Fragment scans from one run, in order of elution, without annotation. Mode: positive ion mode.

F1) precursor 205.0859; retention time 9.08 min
78.953 37
121.030 114
122.941 49
127.954 75
146.068 50
149.025 999
163.974 66
169.965 42

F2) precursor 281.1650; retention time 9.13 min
121.030 43
122.033 35
149.023 646
150.027 866
151.029 999
206.089 46
207.093 164
281.168 231

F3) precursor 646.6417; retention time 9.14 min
71.061 12
250.248 19
264.267 259
282.284 28
368.424 193
382.393 23
588.614 52
616.645 9
628.561 54
628.610 51
628.635 134
646.649 999

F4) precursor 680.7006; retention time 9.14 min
439.202 50
495.265 215
551.326 266
607.389 351
622.654 50
663.452 999
680.711 49

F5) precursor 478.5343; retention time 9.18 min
88.113 502
478.536 999

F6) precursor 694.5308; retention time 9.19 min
579.532 999
694.536 224

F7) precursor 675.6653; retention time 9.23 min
360.351 304
640.627 999
642.290 52
642.665 150
658.638 67
675.664 91

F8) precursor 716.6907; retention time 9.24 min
59.063 158
326.378 5
339.291 8
601.519 15
601.536 7
699.595 53
716.692 999

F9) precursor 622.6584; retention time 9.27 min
59.063 101
564.607 648
604.636 22
622.661 999

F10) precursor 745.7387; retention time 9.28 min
88.112 40
354.408 95
355.417 72
466.533 435
467.537 999
603.546 33
604.543 106
745.744 54

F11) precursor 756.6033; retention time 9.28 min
337.244 174
355.248 17
397.299 9
478.539 62
483.356 6
551.497 24
573.478 14
573.492 10
696.593 200
696.639 8
697.465 8
697.502 8
721.584 13
738.621 45
739.650 14
756.603 999

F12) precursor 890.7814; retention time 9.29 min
261.222 43
564.607 21
573.490 185
575.498 126
577.518 122
591.497 120
592.509 26
593.511 44
599.500 77
599.528 29
601.519 159
603.537 102
612.606 27
617.511 65
803.555 27
837.742 47
855.741 674
873.742 80
890.775 999

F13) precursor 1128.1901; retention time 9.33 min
355.064 83
550.607 41
564.607 999
564.633 340
606.647 65
798.676 50
1040.842 85

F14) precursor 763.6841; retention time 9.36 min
184.072 144
185.076 45
463.395 35
464.383 148
465.395 182
466.399 284
467.413 42
467.427 53
468.413 36
489.390 190
490.394 289
491.409 115
492.414 276
517.414 68
518.425 61
518.444 38
520.442 79
522.441 50
522.461 68
546.458 88
547.472 112
548.472 282
550.485 39
573.491 78
574.481 85
574.502 48
575.505 266
576.507 999
602.531 35
680.633 37
681.622 149
681.651 53
746.630 102

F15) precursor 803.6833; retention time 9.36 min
59.063 46
184.077 31
301.141 39
413.267 999
688.609 34
688.641 37
785.771 36
803.682 903

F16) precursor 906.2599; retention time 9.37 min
147.064 8
207.032 16
221.085 22
221.097 9
266.999 8
281.035 6
281.053 26
295.106 10
341.016 32
355.072 107
415.043 8
429.088 156
503.100 7
577.139 6
818.824 12
819.565 5
871.790 6
873.189 7
889.259 6
906.257 999

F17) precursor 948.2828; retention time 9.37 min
59.062 21
354.414 9
382.444 20
383.438 26
383.457 12
765.652 17
866.667 33
889.652 42
894.722 9
912.534 9
922.725 53
930.936 14
948.291 999

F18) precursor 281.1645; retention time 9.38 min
121.027 36
122.031 46
149.023 596
150.027 860
151.029 999
205.087 40
206.091 65
207.092 154
281.168 224

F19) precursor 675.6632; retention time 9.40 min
360.350 147
640.628 999
675.659 175

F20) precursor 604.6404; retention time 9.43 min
95.091 5
109.103 5
137.127 7
197.083 26
198.083 24
264.262 6
265.252 11
266.267 8
273.259 5
282.269 5
326.379 21
441.333 5
480.551 17
572.409 8
587.358 8
602.765 10
604.635 999

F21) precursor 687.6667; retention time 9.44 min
149.025 498
149.131 33
150.027 193
167.034 176
168.040 53
205.083 121
261.146 50
279.159 476
280.167 157
321.315 73
338.346 314
350.330 38
350.357 38
391.283 678
391.317 40
392.286 999
408.299 55
409.296 41
524.466 31

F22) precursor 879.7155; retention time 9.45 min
59.064 25
184.074 10
301.146 62
302.143 37
480.538 17
481.545 26
481.566 7
600.591 42
601.586 27
601.625 78
606.474 11
606.507 15
625.512 11
627.503 15
627.540 11
628.543 19
651.546 16
689.644 28
693.659 44
792.728 43
794.615 13
819.622 68
819.670 9
820.616 31
821.688 9
836.686 18
862.749 9
879.716 999

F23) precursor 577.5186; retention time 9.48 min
67.051 10
95.088 8
107.080 5
109.101 9
123.121 9
163.147 12
197.079 49
239.246 10
265.258 29
298.314 9
298.344 7
481.540 16
481.563 9
532.569 9
559.419 19
559.592 28
577.517 999

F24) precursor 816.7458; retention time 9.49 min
184.073 541
185.075 71
425.405 35
426.465 999
480.562 33
517.419 52
518.441 57
519.432 119
544.452 41
545.453 33
547.470 58
549.490 39
573.478 59
574.489 101
575.494 157
577.500 54
599.498 45
600.502 33
601.513 65
631.576 78
781.687 32
799.667 169
799.722 31
814.078 34

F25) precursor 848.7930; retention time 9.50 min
184.072 19
480.550 16
481.555 10
482.567 10
549.482 10
577.516 10
591.512 10
592.505 10
601.528 13
603.528 6
661.605 17
661.632 15
662.613 28
662.641 9
663.619 208
689.672 11
747.691 9
747.718 18
760.568 11
761.591 45
788.523 11
802.647 13
817.586 9
817.607 7
830.636 7
845.916 8
846.002 8
848.791 999

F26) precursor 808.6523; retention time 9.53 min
88.112 12
184.072 46
264.274 11
480.554 40
481.564 13
482.553 9
523.470 8
523.494 8
549.489 67
551.508 12
577.521 253
625.508 16
628.583 18
667.581 10
749.514 16
790.668 10
806.009 9
806.126 17
808.664 999

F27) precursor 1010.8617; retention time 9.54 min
264.265 45
311.263 16
313.265 16
480.549 102
480.572 19
574.543 95
588.529 17
588.557 17
589.548 26
592.567 93
592.588 28
602.591 63
620.615 19
830.804 18
894.717 19
950.609 39
952.777 16
992.849 516
992.887 133
1010.853 999

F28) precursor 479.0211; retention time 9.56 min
88.113 999
89.116 146

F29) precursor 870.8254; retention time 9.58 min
184.072 126
480.548 999
592.638 972
685.612 86

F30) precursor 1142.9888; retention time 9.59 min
480.550 999
1142.997 696

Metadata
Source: Mus musculus
Sample: treatment: high-fat diet; time: 16 weeks of age; material: dorsal root ganglia; strain: C57BL/6
Project: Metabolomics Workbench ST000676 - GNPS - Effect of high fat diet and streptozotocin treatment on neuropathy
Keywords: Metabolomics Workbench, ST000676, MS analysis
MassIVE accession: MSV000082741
